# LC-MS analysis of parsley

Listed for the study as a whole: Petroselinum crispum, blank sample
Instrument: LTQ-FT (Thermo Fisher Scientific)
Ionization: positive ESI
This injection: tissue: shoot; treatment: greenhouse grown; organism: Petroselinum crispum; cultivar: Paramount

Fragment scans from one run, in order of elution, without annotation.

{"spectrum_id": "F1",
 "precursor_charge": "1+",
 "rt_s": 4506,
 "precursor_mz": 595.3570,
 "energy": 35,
 "peaks": [[190.8817, 13], [192.0468, 13], [221.1286, 12], [234.9535, 30], [236.9881, 15], [252.9259, 30], [254.0176, 26], [265.1814, 23], [266.2104, 14], [279.1883, 20], [301.1479, 88], [310.0555, 19], [323.0474, 20], [323.9676, 16], [325.1317, 43], [367.9279, 19], [369.2079, 13], [416.0894, 11], [463.1426, 23], [559.1346, 12], [559.9261, 100], [577.2514, 21]]}

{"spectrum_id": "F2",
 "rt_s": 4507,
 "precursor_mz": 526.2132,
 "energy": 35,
 "peaks": [[229.0764, 29], [279.1494, 28], [282.1487, 50], [298.9318, 55], [303.1491, 26], [307.2161, 36], [323.0507, 30], [351.0425, 31], [354.2708, 46], [414.1805, 33], [424.2423, 23], [429.4155, 23], [455.5336, 27], [463.1876, 40], [466.1769, 19], [481.0795, 21], [482.4489, 27], [490.1459, 30], [506.8876, 54], [507.5805, 60], [508.4785, 100], [509.2010, 20]]}

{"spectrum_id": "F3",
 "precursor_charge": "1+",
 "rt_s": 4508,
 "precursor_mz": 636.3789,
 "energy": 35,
 "peaks": [[190.8884, 51], [207.0297, 51], [218.9885, 45], [234.9488, 59], [251.0367, 75], [263.0780, 39], [271.1521, 9], [278.9969, 38], [295.1967, 22], [306.8975, 10], [322.9404, 100], [338.7780, 34], [350.9408, 22], [365.1961, 10], [367.1034, 63], [401.4360, 9], [410.9683, 22], [413.1452, 18], [418.4734, 8], [452.1741, 9], [600.5317, 77], [601.1708, 27]]}

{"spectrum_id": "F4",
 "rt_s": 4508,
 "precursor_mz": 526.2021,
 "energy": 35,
 "peaks": [[187.1589, 19], [229.1573, 18], [292.1127, 23], [297.1292, 34], [338.3747, 21], [360.4290, 18], [366.9008, 17], [397.3450, 17], [425.3127, 17], [452.1236, 26], [454.1730, 47], [466.7292, 39], [472.2827, 17], [475.3295, 23], [481.5051, 62], [490.4553, 100], [491.2168, 20], [496.5758, 29], [497.6639, 22], [507.5625, 100], [508.4720, 46], [509.1198, 19]]}

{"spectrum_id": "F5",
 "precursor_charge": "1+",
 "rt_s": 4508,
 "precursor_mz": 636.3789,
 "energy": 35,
 "peaks": [[219.1694, 13], [219.8937, 27], [235.1503, 24], [236.2474, 14], [251.0764, 16], [263.2905, 18], [264.0323, 14], [286.3097, 12], [301.1944, 100], [323.1425, 34], [339.8030, 12], [367.1458, 15], [368.1480, 15], [369.9546, 12], [395.6851, 15], [410.7427, 19], [412.3157, 23], [505.1243, 56], [559.4280, 12], [591.1144, 12], [601.6922, 70], [619.4318, 46]]}

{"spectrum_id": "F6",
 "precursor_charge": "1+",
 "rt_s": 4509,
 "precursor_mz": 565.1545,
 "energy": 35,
 "peaks": [[271.1040, 100], [403.0140, 4], [433.1300, 50], [546.3338, 6], [547.2665, 6]]}

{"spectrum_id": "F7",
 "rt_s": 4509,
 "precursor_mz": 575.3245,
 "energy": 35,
 "peaks": [[195.0457, 30], [224.7770, 24], [275.1810, 42], [283.0502, 21], [293.0167, 26], [297.3556, 23], [369.3225, 28], [419.2056, 25], [427.4279, 29], [429.2153, 21], [445.3610, 28], [447.4454, 21], [455.2453, 21], [459.2582, 25], [487.4418, 33], [494.4496, 21], [515.3286, 23], [529.1577, 37], [539.3326, 36], [540.4058, 27], [556.7757, 89], [557.6616, 100]]}

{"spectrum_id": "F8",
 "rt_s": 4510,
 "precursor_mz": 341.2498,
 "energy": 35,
 "peaks": [[247.1927, 6], [323.2161, 100]]}

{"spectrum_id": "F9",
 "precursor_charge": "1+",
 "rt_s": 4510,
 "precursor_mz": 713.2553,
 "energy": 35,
 "peaks": [[221.0251, 34], [278.7010, 44], [325.2323, 44], [338.9378, 54], [441.1232, 23], [449.3988, 30], [465.3887, 28], [510.2419, 24], [532.9925, 31], [537.2404, 23], [539.4648, 27], [551.0938, 54], [567.3936, 29], [598.9099, 47], [600.6658, 90], [635.3723, 33], [638.3183, 25], [659.5901, 47], [676.6602, 62], [681.4661, 27], [694.8953, 100], [695.5114, 74]]}

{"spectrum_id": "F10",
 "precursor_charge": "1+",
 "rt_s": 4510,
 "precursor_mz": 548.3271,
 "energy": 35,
 "peaks": [[162.9872, 6], [190.9622, 15], [207.1556, 16], [219.0175, 13], [234.9597, 20], [250.9776, 43], [262.9942, 17], [278.8882, 16], [295.1257, 14], [307.0524, 9], [321.2415, 6], [322.8842, 30], [324.9269, 4], [338.9252, 5], [350.7386, 14], [394.6818, 4], [412.7947, 4], [441.0007, 7], [512.2257, 22], [512.9080, 100], [530.3079, 6]]}

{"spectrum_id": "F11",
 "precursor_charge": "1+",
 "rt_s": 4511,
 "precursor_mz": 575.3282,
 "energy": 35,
 "peaks": [[318.3478, 23], [329.0555, 29], [331.7236, 22], [375.3032, 32], [385.2474, 100], [403.2106, 20], [409.3426, 23], [427.5029, 43], [436.7606, 45], [447.2574, 22], [455.5477, 26], [484.4322, 23], [485.6751, 32], [489.6774, 25], [490.3553, 23], [501.3436, 41], [529.1094, 55], [530.9221, 34], [539.2186, 52], [547.2857, 21], [556.5471, 58], [557.3620, 21]]}

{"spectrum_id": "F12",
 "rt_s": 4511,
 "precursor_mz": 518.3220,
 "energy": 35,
 "peaks": [[183.9818, 100], [271.0734, 4], [500.3848, 66]]}

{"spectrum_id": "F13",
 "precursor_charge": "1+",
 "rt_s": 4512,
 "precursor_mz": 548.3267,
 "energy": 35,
 "peaks": [[162.9980, 4], [191.0239, 16], [207.1017, 23], [219.1616, 15], [234.9551, 17], [251.1033, 33], [263.0854, 10], [279.0406, 15], [294.8577, 19], [322.9748, 35], [338.7001, 6], [350.7859, 13], [368.7151, 6], [394.7678, 4], [412.9421, 7], [441.0721, 5], [471.0646, 5], [512.7576, 100], [530.1501, 4]]}

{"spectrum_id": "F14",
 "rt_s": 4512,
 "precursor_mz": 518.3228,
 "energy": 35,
 "peaks": [[184.0355, 100], [500.3066, 66]]}

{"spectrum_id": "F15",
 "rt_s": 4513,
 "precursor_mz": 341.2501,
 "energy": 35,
 "peaks": [[109.0811, 3], [120.9822, 3], [134.9995, 4], [217.1770, 3], [247.2362, 4], [305.1766, 3], [323.2278, 100]]}

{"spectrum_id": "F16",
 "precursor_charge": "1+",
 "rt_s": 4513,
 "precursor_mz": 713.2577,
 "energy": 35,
 "peaks": [[232.9371, 34], [325.1313, 84], [328.9100, 38], [352.0762, 56], [437.3986, 36], [446.1351, 57], [466.9058, 31], [494.4372, 33], [499.4676, 47], [501.4915, 34], [551.0704, 34], [565.0629, 38], [583.2061, 97], [600.4105, 100], [619.1750, 40], [622.9676, 81], [636.2644, 33], [653.4468, 42], [681.5289, 30], [694.4470, 65], [695.0974, 44], [698.0434, 44]]}

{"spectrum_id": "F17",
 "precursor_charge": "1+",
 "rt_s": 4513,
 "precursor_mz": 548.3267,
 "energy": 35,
 "peaks": [[191.0068, 17], [206.9972, 33], [218.9324, 16], [234.9408, 26], [235.8509, 9], [251.0075, 50], [252.1740, 25], [263.0465, 19], [278.9606, 30], [294.9313, 24], [301.1676, 39], [322.9932, 37], [324.0376, 14], [350.9022, 16], [351.8497, 11], [394.7734, 13], [412.8602, 9], [463.0888, 12], [471.4489, 10], [512.4146, 64], [513.0781, 100], [514.0356, 78]]}

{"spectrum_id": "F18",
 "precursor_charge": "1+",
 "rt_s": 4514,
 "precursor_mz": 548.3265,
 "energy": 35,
 "peaks": [[191.0731, 17], [206.9520, 23], [208.0377, 9], [234.9279, 17], [251.1000, 35], [252.1951, 17], [263.0397, 11], [264.1144, 8], [279.0410, 24], [294.9470, 13], [296.1220, 9], [301.1524, 26], [306.9649, 11], [323.0002, 41], [324.0891, 13], [350.8967, 16], [351.9662, 9], [412.9767, 11], [470.7648, 11], [512.1696, 21], [512.9404, 100], [513.9589, 66]]}

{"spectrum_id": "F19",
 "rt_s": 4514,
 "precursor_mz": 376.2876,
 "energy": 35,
 "peaks": [[148.1205, 12], [159.9860, 11], [190.8481, 9], [198.1657, 9], [214.9780, 10], [219.1820, 14], [223.2017, 11], [242.0908, 14], [273.2327, 13], [299.6927, 12], [302.2289, 18], [317.1833, 17], [320.2048, 14], [330.1534, 18], [335.1965, 16], [341.3186, 28], [344.2533, 12], [345.1381, 17], [347.9469, 30], [358.1932, 100], [359.0771, 62], [366.8232, 15]]}

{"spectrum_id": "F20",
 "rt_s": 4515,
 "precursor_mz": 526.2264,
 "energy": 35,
 "peaks": [[266.1447, 29], [271.2777, 66], [274.8105, 19], [277.2918, 26], [280.8944, 28], [316.2446, 50], [351.0677, 25], [372.8270, 50], [380.0734, 22], [388.2545, 48], [394.1639, 24], [396.2384, 28], [411.4786, 26], [457.4803, 20], [466.4117, 25], [468.3306, 50], [477.4240, 34], [480.2687, 25], [490.3730, 27], [495.7317, 26], [507.4915, 100], [508.4915, 100]]}

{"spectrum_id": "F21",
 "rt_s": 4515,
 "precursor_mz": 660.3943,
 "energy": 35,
 "peaks": [[445.3180, 23], [463.3320, 100], [552.9179, 4], [579.0363, 5], [599.8800, 4], [607.4117, 83], [619.0643, 4], [625.2657, 8], [628.1121, 4], [642.2159, 9]]}

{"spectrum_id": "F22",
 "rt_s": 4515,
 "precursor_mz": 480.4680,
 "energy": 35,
 "peaks": [[184.1009, 43], [243.9574, 4], [393.3825, 5], [420.0077, 7], [423.3647, 7], [434.3946, 3], [444.9992, 3], [462.2774, 100], [463.2732, 5]]}

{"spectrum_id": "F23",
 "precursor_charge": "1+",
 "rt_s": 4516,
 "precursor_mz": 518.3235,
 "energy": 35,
 "peaks": [[184.0573, 70], [185.0273, 16], [271.1414, 100], [433.1010, 22], [475.0791, 6], [501.3460, 62]]}

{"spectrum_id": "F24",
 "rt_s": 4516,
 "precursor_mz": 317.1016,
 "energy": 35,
 "peaks": [[231.0040, 9], [232.0283, 7], [233.0041, 100]]}

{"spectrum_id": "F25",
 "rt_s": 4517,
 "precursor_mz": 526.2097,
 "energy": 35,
 "peaks": [[176.9524, 16], [210.2332, 30], [228.9805, 29], [232.1313, 16], [271.2073, 78], [282.0017, 33], [322.7314, 19], [363.3600, 24], [396.2519, 18], [407.2834, 20], [420.3680, 23], [434.3489, 15], [451.0580, 19], [467.2371, 17], [468.4515, 18], [480.2637, 18], [488.8224, 19], [489.7445, 29], [491.3000, 28], [507.7231, 60], [508.5034, 52], [509.2844, 100]]}

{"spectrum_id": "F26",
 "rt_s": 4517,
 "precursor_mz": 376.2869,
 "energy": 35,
 "peaks": [[155.0842, 14], [163.0397, 18], [169.0092, 13], [188.1243, 14], [213.0281, 18], [260.1029, 15], [278.1926, 13], [286.2595, 19], [287.0775, 14], [289.2924, 14], [300.2419, 16], [311.2477, 21], [312.3069, 17], [314.0623, 23], [315.3503, 18], [317.2411, 39], [340.2131, 20], [348.1346, 16], [358.1153, 100], [358.7644, 51], [359.4420, 21], [361.3042, 16]]}

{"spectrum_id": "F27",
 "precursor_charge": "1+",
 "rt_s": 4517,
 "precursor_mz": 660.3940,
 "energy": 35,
 "peaks": [[269.1070, 5], [445.3441, 21], [463.3298, 92], [573.1797, 4], [589.3519, 4], [607.3149, 100], [625.2429, 5], [642.1641, 13]]}

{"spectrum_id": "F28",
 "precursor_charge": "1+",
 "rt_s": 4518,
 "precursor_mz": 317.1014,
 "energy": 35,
 "peaks": [[231.0537, 8], [232.2254, 10], [233.0562, 100]]}

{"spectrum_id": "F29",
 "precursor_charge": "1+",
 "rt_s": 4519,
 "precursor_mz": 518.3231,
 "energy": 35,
 "peaks": [[184.0925, 91], [185.0657, 18], [271.0611, 100], [433.0003, 26], [501.3470, 74]]}

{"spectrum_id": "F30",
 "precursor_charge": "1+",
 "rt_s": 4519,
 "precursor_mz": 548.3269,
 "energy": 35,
 "peaks": [[206.9870, 8], [208.0938, 9], [208.9801, 14], [221.0784, 10], [234.8634, 18], [235.9514, 10], [251.1762, 15], [251.9995, 19], [252.9970, 25], [264.2228, 9], [265.0812, 11], [278.8440, 15], [295.8961, 8], [296.9029, 15], [322.9278, 30], [323.9754, 17], [324.9570, 17], [340.0471, 8], [352.9281, 10], [512.6122, 9], [513.8900, 79], [514.9860, 100]]}

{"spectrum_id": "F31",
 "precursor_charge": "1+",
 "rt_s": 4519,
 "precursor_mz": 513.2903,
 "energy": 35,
 "peaks": [[225.0123, 7], [279.1654, 11], [295.2863, 7], [304.2656, 9], [310.3585, 8], [321.0292, 7], [323.3312, 17], [325.2574, 12], [327.3851, 9], [353.2384, 8], [368.2239, 9], [411.2740, 11], [423.4409, 7], [431.6984, 16], [451.3764, 10], [455.1332, 23], [467.1431, 10], [477.3564, 13], [479.3234, 7], [481.4663, 9], [495.1437, 100], [504.6110, 39]]}

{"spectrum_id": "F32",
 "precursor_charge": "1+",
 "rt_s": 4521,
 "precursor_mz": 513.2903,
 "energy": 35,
 "peaks": [[184.1343, 30], [283.1733, 17], [296.8356, 17], [305.2318, 14], [306.9196, 19], [319.7247, 32], [325.2056, 40], [349.1841, 18], [381.2349, 23], [383.0746, 23], [397.3073, 35], [409.1045, 19], [417.2317, 14], [431.9202, 14], [439.1719, 49], [453.1432, 65], [455.1220, 18], [463.5204, 23], [467.5031, 30], [485.6573, 19], [495.1291, 100], [498.2791, 15]]}

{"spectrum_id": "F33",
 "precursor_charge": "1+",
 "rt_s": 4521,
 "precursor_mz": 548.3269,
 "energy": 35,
 "peaks": [[191.0304, 9], [206.9934, 9], [208.0769, 12], [209.1113, 8], [234.9125, 16], [250.9991, 14], [251.9652, 20], [253.1403, 13], [263.0255, 7], [264.1201, 7], [265.1159, 7], [278.8625, 11], [295.8938, 9], [322.3963, 7], [323.1030, 21], [324.0357, 19], [324.9729, 10], [351.7686, 7], [471.8393, 7], [513.2421, 15], [513.9156, 100], [515.0069, 46]]}

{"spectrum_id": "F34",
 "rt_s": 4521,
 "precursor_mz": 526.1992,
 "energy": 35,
 "peaks": [[223.0450, 13], [246.9314, 14], [271.1070, 36], [354.3658, 13], [363.3848, 13], [390.0735, 24], [393.4237, 32], [394.3139, 16], [410.4908, 27], [435.3553, 18], [440.0075, 38], [442.3036, 14], [445.2436, 23], [450.3299, 31], [452.0870, 19], [465.5585, 26], [468.5031, 14], [507.5596, 100], [508.4068, 55], [509.2315, 28], [511.9304, 30], [516.3684, 19]]}

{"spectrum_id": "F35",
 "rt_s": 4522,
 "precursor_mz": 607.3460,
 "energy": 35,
 "peaks": [[195.0550, 4], [267.1113, 6], [269.1559, 5], [271.0648, 100], [321.3464, 6], [339.2959, 8], [377.2526, 8], [395.2443, 23], [463.3120, 13], [475.1594, 48], [479.4901, 6], [533.3831, 4], [553.3935, 6], [571.3943, 11], [589.4038, 18]]}

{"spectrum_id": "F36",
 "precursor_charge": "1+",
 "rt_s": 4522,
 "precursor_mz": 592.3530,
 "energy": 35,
 "peaks": [[190.9529, 41], [206.9957, 34], [219.0503, 39], [234.9640, 55], [251.0727, 62], [263.0378, 35], [279.0163, 32], [294.9974, 28], [306.8771, 14], [321.1057, 9], [322.9587, 77], [338.7250, 11], [350.8798, 24], [365.1204, 7], [367.0072, 50], [368.8714, 5], [394.8959, 16], [412.9971, 14], [485.0735, 5], [514.8104, 6], [556.1048, 17], [556.8277, 100]]}

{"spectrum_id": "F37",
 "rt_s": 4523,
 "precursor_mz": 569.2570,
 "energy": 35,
 "peaks": [[250.9760, 16], [307.3024, 22], [325.1048, 18], [340.4097, 11], [353.4025, 18], [365.4496, 12], [367.2457, 11], [397.3864, 27], [415.9397, 14], [437.3052, 12], [453.4609, 12], [481.3655, 15], [495.3558, 35], [511.3038, 14], [516.3617, 10], [521.6407, 11], [523.3595, 18], [525.4698, 16], [533.2674, 19], [541.4315, 15], [550.1400, 30], [551.3716, 100]]}

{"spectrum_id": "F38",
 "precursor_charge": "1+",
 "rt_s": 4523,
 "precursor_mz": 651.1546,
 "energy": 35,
 "peaks": [[271.0548, 86], [272.1744, 100], [314.2458, 3], [432.8730, 5], [434.1319, 12], [476.0387, 7], [519.2195, 36], [520.1481, 86], [566.0886, 7], [634.1650, 9]]}

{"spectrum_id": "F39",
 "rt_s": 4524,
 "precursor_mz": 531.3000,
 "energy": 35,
 "peaks": [[253.1843, 30], [301.1423, 16], [308.1543, 15], [335.2482, 10], [341.0958, 14], [345.1837, 13], [353.1148, 15], [361.3080, 13], [375.2084, 11], [397.2327, 21], [399.1373, 34], [401.2513, 17], [405.3079, 20], [452.4039, 13], [459.2297, 16], [470.3862, 17], [473.3044, 47], [494.9622, 11], [496.4396, 14], [497.2960, 17], [513.1565, 100], [514.3890, 15]]}

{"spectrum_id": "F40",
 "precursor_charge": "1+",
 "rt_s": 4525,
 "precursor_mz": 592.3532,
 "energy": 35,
 "peaks": [[190.9648, 56], [207.1203, 32], [219.0537, 45], [234.9624, 54], [251.0491, 60], [263.1630, 39], [278.8376, 34], [294.9261, 38], [306.8040, 19], [322.8839, 89], [338.9764, 11], [350.9636, 23], [365.1328, 8], [367.0613, 52], [394.9536, 15], [412.7889, 21], [466.8618, 10], [485.1270, 11], [514.7937, 11], [556.2562, 37], [556.9570, 100], [574.2122, 8]]}

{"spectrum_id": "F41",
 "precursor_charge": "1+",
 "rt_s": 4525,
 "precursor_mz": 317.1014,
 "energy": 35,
 "peaks": [[230.9786, 9], [231.9850, 16], [232.9879, 98], [234.0685, 100]]}

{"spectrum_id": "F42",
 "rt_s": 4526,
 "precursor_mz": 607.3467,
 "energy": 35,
 "peaks": [[195.0269, 4], [267.1544, 4], [269.1497, 6], [271.0058, 100], [285.1548, 4], [303.1661, 6], [321.2609, 4], [339.2127, 9], [377.2271, 5], [395.2050, 23], [463.3895, 14], [475.1534, 56], [479.2338, 7], [517.2197, 4], [529.3146, 5], [533.4238, 3], [571.4705, 15], [589.4141, 22]]}

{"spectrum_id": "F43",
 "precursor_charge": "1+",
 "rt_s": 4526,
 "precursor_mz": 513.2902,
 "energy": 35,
 "peaks": [[181.1439, 16], [209.8242, 12], [259.3113, 16], [275.8092, 20], [314.2476, 28], [351.1439, 17], [380.1905, 22], [390.7600, 12], [392.1257, 14], [396.1217, 11], [411.2809, 22], [426.3931, 25], [432.6704, 35], [440.1529, 16], [447.0763, 15], [453.3459, 25], [470.2786, 16], [473.0464, 12], [479.2565, 17], [482.9593, 16], [496.1865, 100], [505.5019, 13]]}

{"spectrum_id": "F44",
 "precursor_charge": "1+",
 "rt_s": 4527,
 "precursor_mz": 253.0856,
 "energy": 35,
 "peaks": [[122.9844, 3], [128.9453, 13], [151.0435, 100], [152.0326, 3], [167.0911, 5], [185.0870, 7], [197.2200, 8], [211.1734, 3], [225.1659, 10], [235.2261, 8], [238.1224, 14]]}

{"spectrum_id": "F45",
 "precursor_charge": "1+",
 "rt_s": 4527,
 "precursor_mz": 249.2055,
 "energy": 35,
 "peaks": [[100.9058, 4], [114.9671, 29], [117.0247, 12], [173.0606, 100], [174.8121, 12], [207.0816, 3], [220.9709, 4], [231.0871, 20], [234.1261, 6]]}

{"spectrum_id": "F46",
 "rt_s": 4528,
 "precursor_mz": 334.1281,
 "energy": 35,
 "peaks": [[114.9446, 5], [138.9508, 6], [140.0975, 4], [144.1732, 7], [148.9803, 15], [158.0705, 5], [163.0078, 6], [182.1466, 3], [209.0998, 4], [230.1469, 3], [237.0871, 4], [242.0002, 4], [274.9721, 5], [275.9136, 6], [288.2981, 14], [298.1217, 26], [313.1095, 28], [314.0283, 18], [315.2745, 9], [316.2901, 100], [317.0857, 27], [322.9473, 32]]}

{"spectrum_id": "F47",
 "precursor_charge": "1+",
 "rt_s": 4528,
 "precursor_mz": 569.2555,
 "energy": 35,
 "peaks": [[333.2635, 17], [349.1747, 36], [353.3851, 20], [357.0620, 15], [367.0390, 20], [422.4769, 18], [423.3573, 21], [425.1647, 14], [434.4570, 14], [438.7150, 43], [441.4731, 14], [451.3023, 18], [463.9291, 21], [479.5800, 20], [495.0960, 40], [509.3304, 41], [511.4252, 53], [523.1717, 15], [533.0287, 17], [536.7679, 19], [550.6563, 20], [551.2844, 100]]}

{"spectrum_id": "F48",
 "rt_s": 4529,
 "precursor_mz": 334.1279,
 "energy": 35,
 "peaks": [[138.1427, 5], [152.0552, 5], [156.9826, 4], [169.2012, 3], [175.0761, 7], [187.0426, 4], [208.2205, 3], [222.2009, 5], [223.1534, 5], [257.2639, 5], [267.1801, 3], [298.3460, 12], [299.1807, 4], [302.7954, 7], [307.0851, 4], [313.1350, 5], [314.1192, 49], [316.2543, 100], [316.9124, 24], [319.3038, 3], [322.8715, 21], [324.9418, 11]]}

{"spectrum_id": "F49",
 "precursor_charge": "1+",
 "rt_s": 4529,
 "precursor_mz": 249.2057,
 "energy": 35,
 "peaks": [[114.8824, 28], [117.0664, 12], [135.0871, 3], [172.9677, 100], [174.8911, 6], [189.0945, 5], [193.0818, 5], [205.1347, 3], [207.0684, 9], [221.0823, 6], [228.0404, 9], [231.0071, 23], [234.1125, 8]]}

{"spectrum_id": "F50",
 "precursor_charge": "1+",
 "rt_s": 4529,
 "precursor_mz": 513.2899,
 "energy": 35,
 "peaks": [[202.9698, 21], [282.2816, 19], [294.2035, 28], [312.3226, 35], [322.8171, 34], [323.8126, 23], [341.2386, 19], [362.1227, 19], [396.4111, 41], [401.3428, 31], [426.3947, 31], [438.4387, 31], [439.1611, 35], [443.1712, 23], [449.0949, 24], [450.9626, 30], [470.2032, 96], [473.1441, 35], [483.0751, 43], [496.3710, 100], [496.9863, 33], [505.0515, 64]]}

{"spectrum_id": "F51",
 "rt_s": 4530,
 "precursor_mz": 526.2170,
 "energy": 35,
 "peaks": [[239.0812, 20], [338.3284, 17], [353.1955, 14], [354.3379, 20], [364.1617, 32], [365.2104, 26], [381.3942, 16], [382.3058, 21], [383.4062, 39], [420.0590, 17], [425.3201, 39], [426.4728, 31], [428.3651, 19], [440.7900, 15], [444.8588, 25], [466.3143, 32], [481.7897, 44], [484.7746, 17], [489.5631, 30], [507.5788, 17], [508.4514, 100], [509.1643, 29]]}

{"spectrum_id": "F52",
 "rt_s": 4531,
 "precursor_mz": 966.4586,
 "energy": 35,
 "peaks": [[660.2305, 3], [786.4129, 27], [787.3177, 5], [804.3270, 100], [846.4341, 6], [948.5263, 20]]}

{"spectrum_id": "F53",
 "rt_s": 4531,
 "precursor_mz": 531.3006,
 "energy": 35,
 "peaks": [[192.8204, 50], [197.1000, 72], [236.7581, 35], [327.1583, 51], [345.3299, 53], [371.0906, 82], [385.4398, 60], [399.3845, 68], [401.2822, 96], [417.0738, 34], [423.1620, 47], [426.4849, 43], [431.3904, 52], [457.4227, 100], [464.8416, 34], [473.2900, 77], [482.8709, 49], [484.4392, 52], [485.4176, 65], [513.3455, 75], [514.2845, 34], [521.8778, 35]]}

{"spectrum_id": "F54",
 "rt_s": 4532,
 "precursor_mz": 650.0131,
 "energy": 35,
 "peaks": [[271.1008, 96], [271.9870, 66], [352.7382, 33], [359.3544, 33], [435.3542, 28], [446.4111, 28], [471.2420, 28], [497.6562, 33], [504.3588, 36], [506.2387, 44], [515.1380, 46], [531.3707, 100], [556.9433, 42], [561.4000, 28], [587.0397, 38], [591.1992, 51], [593.3939, 37], [608.1740, 34], [621.1010, 48], [626.3259, 44], [631.0841, 70], [632.6202, 60]]}

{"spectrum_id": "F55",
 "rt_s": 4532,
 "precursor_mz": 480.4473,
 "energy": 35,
 "peaks": [[184.1260, 21], [195.1029, 9], [227.2675, 9], [250.7509, 15], [252.2385, 10], [285.2916, 11], [295.1083, 11], [318.8900, 18], [322.3782, 10], [336.1400, 20], [336.9167, 37], [367.3517, 20], [375.4139, 13], [390.7481, 17], [409.7364, 8], [419.1457, 19], [422.4442, 8], [423.2935, 31], [438.7728, 30], [452.4879, 10], [462.3186, 100], [471.2320, 35]]}

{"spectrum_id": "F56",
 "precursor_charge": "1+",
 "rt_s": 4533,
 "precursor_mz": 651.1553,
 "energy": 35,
 "peaks": [[271.0494, 100], [433.0516, 5], [475.1102, 3], [519.1155, 55], [565.1132, 5]]}

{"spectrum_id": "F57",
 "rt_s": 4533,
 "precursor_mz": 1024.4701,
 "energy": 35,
 "peaks": [[612.3777, 3], [826.1205, 3], [844.4237, 7], [862.3328, 100], [1006.3591, 6]]}

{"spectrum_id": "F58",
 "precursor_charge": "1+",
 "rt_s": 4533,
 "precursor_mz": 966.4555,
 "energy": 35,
 "peaks": [[768.5661, 3], [786.4586, 28], [787.4959, 5], [804.3814, 100], [846.3160, 7], [948.4523, 20]]}

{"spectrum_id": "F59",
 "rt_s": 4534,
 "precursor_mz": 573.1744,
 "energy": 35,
 "peaks": [[253.0727, 28], [255.2159, 39], [287.0631, 100], [311.2429, 25], [327.0655, 21], [367.4044, 23], [369.3698, 21], [373.2000, 29], [383.3420, 29], [385.3585, 28], [387.9349, 25], [397.3319, 20], [429.6800, 89], [439.3257, 45], [440.3830, 24], [442.0515, 28], [457.4104, 26], [483.6832, 22], [513.2454, 27], [541.3935, 21], [554.5622, 38], [555.4222, 73]]}

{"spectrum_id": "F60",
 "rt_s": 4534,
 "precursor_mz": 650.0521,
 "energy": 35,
 "peaks": [[229.0061, 11], [237.0737, 15], [271.1285, 100], [383.1636, 17], [390.7361, 9], [399.2416, 17], [437.3524, 15], [448.4309, 13], [457.4673, 11], [459.2137, 9], [461.8393, 20], [491.2579, 11], [504.7675, 12], [506.3284, 21], [515.3585, 10], [516.0733, 16], [517.3867, 23], [590.6065, 16], [591.5681, 10], [595.9758, 19], [627.6655, 12], [631.5382, 20]]}
